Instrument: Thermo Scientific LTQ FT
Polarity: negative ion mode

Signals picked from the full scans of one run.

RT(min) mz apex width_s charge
5.47 534.791 4.1e4 13 -
5.47 877.626 4.0e4 7 1
5.47 758.672 4.0e4 4 -
5.47 759.671 3.9e4 4 -
5.47 636.724 3.8e4 8 -
5.47 760.669 3.4e4 7 -
5.47 1138.498 3.4e4 5 -
5.47 625.740 3.4e4 8 -
5.47 972.574 3.2e4 5 -
5.47 1136.498 3.2e4 5 -
5.47 1120.526 3.0e4 7 -
5.47 919.609 2.9e4 7 -
5.47 658.736 2.7e4 10 1
5.47 214.919 2.7e4 13 -
5.47 1020.590 2.5e4 10 -
5.47 1056.535 2.0e4 8 -
5.47 704.712 2.0e4 11 -
5.49 296.882 2.9e5 13 -
5.49 212.921 1.5e5 15 -
5.49 258.926 2.3e4 13 -
5.51 668.726 5.0e4 7 -
5.51 591.178 2.7e4 6 -
5.54 600.739 2.2e5 11 -
5.54 684.700 2.0e5 6 -
5.54 722.656 1.8e5 7 -
5.54 516.777 1.8e5 6 -
5.54 432.815 1.6e5 8 -
5.54 806.617 1.5e5 9 -
5.54 348.854 1.4e5 7 -
5.54 890.580 1.0e5 6 -
5.54 892.578 1.0e5 6 -
5.54 310.898 8.1e4 7 -
5.54 638.695 4.8e4 6 -
5.54 768.662 4.0e4 10 -
5.65 278.099 8.0e4 5 -
5.68 265.068 1.3e5 6 -
5.68 230.007 4.9e4 6 -
5.73 312.093 3.6e5 7 1
5.73 325.125 1.4e5 6 -
5.76 326.109 8.5e4 7 -
